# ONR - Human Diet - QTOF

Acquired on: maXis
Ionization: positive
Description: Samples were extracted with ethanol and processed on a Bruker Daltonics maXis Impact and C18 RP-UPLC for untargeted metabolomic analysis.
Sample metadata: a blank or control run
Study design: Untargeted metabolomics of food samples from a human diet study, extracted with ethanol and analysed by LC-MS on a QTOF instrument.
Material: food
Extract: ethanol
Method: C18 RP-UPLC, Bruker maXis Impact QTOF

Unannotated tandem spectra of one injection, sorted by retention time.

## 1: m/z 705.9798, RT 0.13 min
mz,intensity
582.021,6
602.022,17
644.011,100
645.015,11
685.969,5
705.979,33

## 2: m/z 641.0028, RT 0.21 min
mz,intensity
602.023,100

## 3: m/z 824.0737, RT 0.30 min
mz,intensity
135.005,4
203.052,100
205.059,5
365.099,4
622.029,3
644.013,53
645.010,13

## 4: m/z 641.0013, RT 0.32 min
mz,intensity
602.017,100
603.024,26

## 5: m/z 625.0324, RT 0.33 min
mz,intensity
331.955,1
393.971,3
413.977,2
415.974,1
455.987,2
475.994,2
477.989,4
540.006,12
541.009,2
558.015,3
622.029,100
623.032,17

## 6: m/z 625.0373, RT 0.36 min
mz,intensity
331.953,1
351.961,1
393.970,2
413.977,2
415.973,2
455.987,2
475.994,2
477.989,4
540.005,11
541.008,2
558.016,4
622.029,100
623.032,17

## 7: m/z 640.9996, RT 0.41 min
mz,intensity
602.028,100
603.026,37

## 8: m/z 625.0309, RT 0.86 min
mz,intensity
331.953,2
351.960,1
393.971,3
413.977,2
415.973,2
455.987,2
475.993,3
477.989,4
540.006,12
541.008,2
558.016,4
622.029,100
623.031,17

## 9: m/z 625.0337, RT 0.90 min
mz,intensity
393.970,2
413.976,2
415.973,1
455.987,2
475.994,2
477.989,4
540.006,11
541.009,2
558.017,4
622.028,100
623.031,17

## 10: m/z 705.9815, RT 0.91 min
mz,intensity
84.960,5
602.023,30
622.026,6
644.013,100
645.013,20
705.980,37

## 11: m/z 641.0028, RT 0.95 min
mz,intensity
582.026,22
602.020,100
603.020,22

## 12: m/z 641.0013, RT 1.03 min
mz,intensity
602.027,100

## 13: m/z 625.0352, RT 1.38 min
mz,intensity
331.954,2
351.959,1
393.971,3
413.977,2
415.972,2
455.988,3
475.995,3
477.989,5
540.006,12
541.011,1
558.016,4
622.029,100
623.032,18

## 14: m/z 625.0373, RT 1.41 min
mz,intensity
331.954,1
393.972,2
413.976,1
415.972,1
455.989,2
475.993,3
477.990,4
540.006,11
541.011,2
558.017,4
622.029,100
623.031,17

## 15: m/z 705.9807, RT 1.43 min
mz,intensity
582.018,5
602.021,22
622.035,8
644.010,100
645.017,11
665.960,4
705.986,30

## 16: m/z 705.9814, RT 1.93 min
mz,intensity
602.020,18
639.955,4
644.010,100
645.012,10
685.961,5
705.984,16

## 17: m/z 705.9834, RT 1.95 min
mz,intensity
602.024,22
622.036,5
644.009,100
645.015,11
705.982,29

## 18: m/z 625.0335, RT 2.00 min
mz,intensity
331.953,1
351.960,1
393.970,2
413.978,1
415.973,2
455.987,2
475.994,2
477.990,4
540.006,11
541.010,1
558.016,4
622.029,100
623.032,17

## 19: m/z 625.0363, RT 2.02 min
mz,intensity
331.954,1
351.960,1
393.971,2
413.978,2
415.972,2
455.987,2
475.994,3
477.990,4
540.006,11
541.008,2
558.018,3
622.029,100
623.032,17

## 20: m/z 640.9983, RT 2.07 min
mz,intensity
602.021,100
603.018,40

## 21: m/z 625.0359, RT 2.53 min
mz,intensity
331.954,1
393.970,2
413.978,2
415.973,2
455.986,2
475.993,3
477.990,4
540.006,11
541.008,1
558.017,3
622.029,100
623.032,17

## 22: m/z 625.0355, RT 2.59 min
mz,intensity
393.971,2
413.976,1
415.973,1
455.988,2
475.993,2
477.989,4
540.006,11
541.007,2
558.017,4
622.029,100
623.032,17

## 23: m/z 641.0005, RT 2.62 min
mz,intensity
602.016,100

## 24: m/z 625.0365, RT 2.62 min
mz,intensity
331.953,1
393.971,2
413.977,2
415.972,2
455.987,2
475.993,2
477.990,4
540.006,11
541.008,1
558.018,4
622.029,100
623.032,18

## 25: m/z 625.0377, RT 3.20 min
mz,intensity
331.953,1
393.971,2
413.976,1
415.972,1
455.987,2
475.993,2
477.988,4
540.006,11
541.009,2
558.016,3
622.029,100
623.031,17

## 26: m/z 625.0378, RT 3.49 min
mz,intensity
331.953,1
351.959,1
393.970,2
413.977,1
415.972,1
455.987,2
475.993,2
477.990,4
540.005,11
541.009,2
558.016,3
622.029,100
623.032,16

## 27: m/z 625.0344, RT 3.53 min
mz,intensity
331.954,1
393.971,2
413.978,1
415.973,1
455.987,2
475.993,2
477.989,4
540.005,11
541.009,2
558.016,3
622.029,100
623.031,17

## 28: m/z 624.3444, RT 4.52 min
mz,intensity
331.954,2
351.960,1
393.971,3
413.978,2
415.973,2
455.987,2
475.993,3
477.990,5
540.006,12
541.009,1
558.018,4
622.029,100

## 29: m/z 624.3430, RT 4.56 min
mz,intensity
331.955,1
393.970,2
413.977,2
415.972,2
455.988,2
475.993,2
477.989,4
540.006,11
541.008,1
558.017,4
622.029,100

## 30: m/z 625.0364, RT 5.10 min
mz,intensity
331.954,1
351.960,1
393.971,2
413.976,1
415.975,1
455.988,2
475.994,2
477.990,5
540.007,11
541.010,1
558.018,3
622.029,100
623.032,17

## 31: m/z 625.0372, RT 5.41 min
mz,intensity
331.954,1
393.971,2
413.977,2
415.971,1
455.988,2
475.994,2
477.990,4
540.006,11
541.009,2
558.017,4
622.029,100
623.032,17

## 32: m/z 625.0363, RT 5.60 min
mz,intensity
331.954,1
351.961,1
393.971,2
413.977,2
415.972,2
455.987,2
475.992,3
477.989,4
540.006,12
541.009,2
558.017,3
622.029,100
623.032,18

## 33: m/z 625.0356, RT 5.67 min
mz,intensity
331.954,1
393.971,2
413.976,2
415.973,1
455.987,2
475.993,2
477.989,4
540.006,11
541.010,1
558.017,3
622.029,100
623.032,17

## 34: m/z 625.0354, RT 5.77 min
mz,intensity
331.954,1
393.971,2
413.977,2
415.974,1
455.988,2
475.995,3
477.989,4
540.006,11
541.010,2
558.017,4
622.029,100
623.032,18

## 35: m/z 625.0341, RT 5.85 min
mz,intensity
331.954,1
393.970,2
413.978,1
415.974,2
455.987,2
475.993,2
477.990,4
540.006,12
541.010,1
558.016,4
622.029,100
623.032,17

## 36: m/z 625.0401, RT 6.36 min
mz,intensity
331.954,1
393.970,3
413.977,1
415.973,2
455.987,2
475.993,3
477.989,4
540.006,11
541.009,2
558.017,3
622.029,100
623.032,17

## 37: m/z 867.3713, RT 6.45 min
mz,intensity
437.194,4
438.197,2
453.169,100
454.171,24
455.167,13
456.161,2

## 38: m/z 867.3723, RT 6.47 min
mz,intensity
135.004,10
437.194,7
453.169,100
454.173,21
455.166,14
456.168,6

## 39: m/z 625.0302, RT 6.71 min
mz,intensity
331.953,1
393.971,2
413.977,2
415.973,2
455.986,2
475.993,3
477.990,4
540.006,13
541.009,2
558.017,4
622.029,100
623.032,18

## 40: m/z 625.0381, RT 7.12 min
mz,intensity
331.955,1
393.971,2
413.977,1
415.972,1
455.987,2
475.993,2
477.990,4
540.006,10
541.010,1
558.017,3
622.029,100
623.032,18

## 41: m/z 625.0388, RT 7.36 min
mz,intensity
331.952,1
393.972,2
413.978,2
415.973,1
455.987,2
475.994,2
477.989,4
540.006,11
541.007,2
558.016,3
622.029,100
623.032,17

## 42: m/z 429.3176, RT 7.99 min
mz,intensity
311.297,17
312.307,5
427.221,3
429.318,100

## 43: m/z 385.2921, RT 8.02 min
mz,intensity
324.328,22
325.327,4
385.295,100

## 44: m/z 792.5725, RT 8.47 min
mz,intensity
81.070,4
83.085,3
124.999,4
135.117,3
146.982,5
184.073,100
185.074,10
265.250,5
341.304,3
352.282,6
604.537,3
605.551,85
606.553,35
607.555,7

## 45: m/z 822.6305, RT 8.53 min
mz,intensity
146.981,5
184.073,100
707.495,13
708.514,4
764.595,4
766.572,14
767.572,5
819.604,4
822.642,11

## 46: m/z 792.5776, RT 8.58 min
mz,intensity
124.998,3
184.073,100
185.076,5
186.077,5
265.254,5
267.269,4
341.304,5
352.284,6
421.270,3
605.549,77
606.554,34
607.563,6
733.511,4
792.586,3

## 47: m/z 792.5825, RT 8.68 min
mz,intensity
97.101,3
123.114,2
184.073,100
185.076,7
186.077,5
265.250,3
267.271,3
339.289,5
341.315,2
352.285,5
605.549,83
606.557,33
607.557,10
733.513,3

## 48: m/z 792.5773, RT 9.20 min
mz,intensity
146.981,3
184.073,100
185.076,8
265.253,5
267.271,3
339.289,4
341.309,4
352.286,5
604.536,5
605.550,85
606.555,36
607.559,8
733.515,4
792.586,5

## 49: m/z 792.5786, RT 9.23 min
mz,intensity
135.117,4
146.981,5
184.073,100
185.076,11
265.253,5
339.289,4
341.304,5
352.284,4
604.539,5
605.551,95
606.553,40
607.559,8
733.513,5
792.587,5

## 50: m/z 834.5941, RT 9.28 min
mz,intensity
146.981,59
184.072,100
629.545,15
630.556,15
651.536,68
652.535,24
707.502,23
747.497,30
748.497,14
766.572,50
767.585,19
775.523,56
776.526,22
834.589,52

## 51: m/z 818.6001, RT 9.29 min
mz,intensity
81.070,3
125.000,4
146.980,6
184.073,100
185.076,7
631.566,22
632.572,12
633.582,3
635.537,3
707.511,2
759.525,8
760.544,5
816.579,3
818.607,5

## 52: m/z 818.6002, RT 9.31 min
mz,intensity
124.999,3
146.984,4
184.073,100
185.075,10
186.076,5
341.308,2
631.566,23
632.571,12
633.569,4
757.514,4
759.534,7
760.536,5
816.609,3
818.607,7

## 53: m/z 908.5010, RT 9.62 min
mz,intensity
184.072,7
283.018,100
284.020,6
305.979,26
306.980,5
341.307,11
629.547,15
649.517,5
651.534,11
652.534,5
707.497,7
766.570,14
767.574,6
908.500,12

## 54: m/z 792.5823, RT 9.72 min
mz,intensity
146.980,6
184.073,100
185.076,12
265.252,4
267.269,2
339.290,3
341.303,4
352.286,4
604.538,3
605.550,72
606.554,34
607.558,5
733.518,4
792.585,4

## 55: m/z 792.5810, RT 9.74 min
mz,intensity
146.982,5
184.073,100
185.076,8
265.254,5
267.270,4
339.288,3
341.304,4
352.286,4
605.550,76
606.553,32
607.560,5
733.517,5
734.512,3
792.585,4

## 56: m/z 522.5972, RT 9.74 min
mz,intensity
104.109,2
184.074,11
209.077,2
298.343,3
522.597,100

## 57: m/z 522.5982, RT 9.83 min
mz,intensity
123.043,2
181.084,3
184.073,13
263.121,3
270.316,2
295.141,2
298.353,4
519.395,3
522.598,100

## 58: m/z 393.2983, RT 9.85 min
mz,intensity
184.072,14
264.268,10
281.173,9
335.185,5
391.196,9
393.295,100

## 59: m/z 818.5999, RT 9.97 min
mz,intensity
146.982,4
184.073,100
185.075,9
341.305,2
613.554,2
630.557,3
631.567,29
632.573,14
633.579,6
635.537,3
757.518,2
759.527,8
760.533,7
818.601,6

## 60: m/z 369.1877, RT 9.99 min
mz,intensity
123.041,30
125.019,30
179.105,55
181.086,30
183.063,49
184.068,48
184.888,73
221.114,38
237.110,100
264.270,48

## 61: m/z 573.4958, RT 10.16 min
mz,intensity
123.039,3
181.080,3
184.072,5
571.261,2
571.426,5
573.497,100

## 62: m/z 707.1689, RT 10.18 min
mz,intensity
184.073,5
223.065,4
225.061,2
281.046,2
301.059,2
313.274,3
355.071,4
356.070,5
357.068,7
359.032,2
372.111,3
563.537,2
705.522,3
707.169,100

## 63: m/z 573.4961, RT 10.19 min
mz,intensity
123.040,4
137.059,3
184.074,4
184.885,5
571.409,5
571.466,5
573.495,100

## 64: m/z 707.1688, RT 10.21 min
mz,intensity
184.070,5
277.133,4
284.816,5
313.272,10
325.159,4
341.297,5
355.067,10
356.076,4
357.066,4
705.409,5
705.505,7
707.168,100

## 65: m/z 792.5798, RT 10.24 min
mz,intensity
109.101,3
146.981,6
184.073,100
185.075,6
339.289,4
341.304,4
352.285,4
604.539,3
605.549,58
606.552,25
607.557,6
733.515,6
789.610,3
792.588,6

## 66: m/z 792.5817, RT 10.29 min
mz,intensity
146.982,6
184.073,100
185.077,6
186.077,3
265.250,4
339.292,3
341.306,3
352.282,3
604.540,3
605.551,59
606.554,21
607.559,5
733.517,6
792.591,4

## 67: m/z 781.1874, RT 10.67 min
mz,intensity
125.000,4
146.981,7
184.073,70
223.064,6
283.049,4
299.063,8
301.062,4
355.071,12
356.066,5
357.069,9
361.027,5
372.107,4
432.093,3
781.189,100

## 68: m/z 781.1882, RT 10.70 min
mz,intensity
146.983,8
184.073,100
209.076,3
223.065,3
225.064,3
285.007,3
311.146,3
356.071,5
357.066,7
391.312,3
598.549,4
601.519,3
722.550,3
781.187,55

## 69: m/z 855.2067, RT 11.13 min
mz,intensity
223.065,12
299.063,16
301.057,8
355.071,25
356.072,28
357.069,25
358.068,8
359.027,11
373.102,8
429.090,7
430.093,6
431.089,8
447.113,6
855.206,100

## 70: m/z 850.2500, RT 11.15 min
mz,intensity
149.045,12
223.064,16
281.050,15
299.061,25
341.019,13
355.070,100
356.071,39
357.068,20
359.028,25
360.027,12
371.102,38
372.100,17
429.091,17
445.119,13

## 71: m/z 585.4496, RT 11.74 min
mz,intensity
177.088,4
181.083,6
193.083,3
197.081,4
211.095,5
253.099,4
267.119,5
283.263,3
311.140,4
529.386,5
583.276,7
583.362,3
583.489,4
585.452,100

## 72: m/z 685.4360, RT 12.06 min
mz,intensity
685.436,100

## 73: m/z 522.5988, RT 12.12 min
mz,intensity
123.040,3
177.089,3
179.068,3
179.104,4
184.071,4
193.082,3
209.075,4
223.090,3
251.124,3
298.349,4
351.174,3
519.356,5
520.360,4
522.597,100

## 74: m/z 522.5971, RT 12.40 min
mz,intensity
123.043,4
125.016,3
179.069,3
193.083,3
197.079,3
221.112,7
235.127,3
237.109,4
270.311,4
279.120,4
281.136,3
351.179,4
519.380,4
522.596,100

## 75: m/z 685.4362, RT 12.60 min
mz,intensity
137.055,4
138.066,4
181.081,7
195.100,6
197.080,6
237.107,4
251.125,4
253.111,4
277.142,5
309.134,4
397.186,4
683.317,5
683.441,5
685.439,100

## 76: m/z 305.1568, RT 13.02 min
mz,intensity
167.993,6
219.137,4
231.089,4
249.112,6
303.140,13
305.157,100

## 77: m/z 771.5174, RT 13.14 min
mz,intensity
146.982,10
184.073,77
195.003,100
196.006,5
563.543,4
577.519,10
578.526,7
585.532,4
599.501,5
709.515,19
710.519,9
768.590,12
769.591,7
771.516,20

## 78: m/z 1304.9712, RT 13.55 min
mz,intensity
622.042,5
683.953,23
685.953,12
701.961,100
702.969,15
703.959,70
704.966,9
711.950,24
713.957,6
1304.969,25

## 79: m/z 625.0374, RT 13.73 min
mz,intensity
331.953,1
393.970,2
413.977,2
415.973,1
455.987,2
475.991,2
477.990,4
540.006,11
541.008,1
558.017,4
622.029,100
623.032,17

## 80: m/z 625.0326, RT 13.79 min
mz,intensity
331.954,1
393.971,2
413.977,2
415.972,1
455.987,2
475.994,2
477.990,4
540.006,11
541.008,1
558.017,3
622.029,100
623.031,18

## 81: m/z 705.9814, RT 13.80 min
mz,intensity
582.011,5
602.027,8
622.029,6
644.012,100
645.016,12
685.963,7
705.976,16

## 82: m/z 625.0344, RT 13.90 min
mz,intensity
331.953,1
393.970,2
413.977,1
415.972,1
455.987,2
475.994,2
477.989,4
540.006,11
541.009,1
558.016,4
622.029,100
623.031,18

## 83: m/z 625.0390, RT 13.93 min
mz,intensity
331.953,1
393.970,2
413.976,2
415.972,2
455.987,2
475.994,2
477.989,4
540.006,12
541.007,2
558.017,3
622.029,100
623.032,18
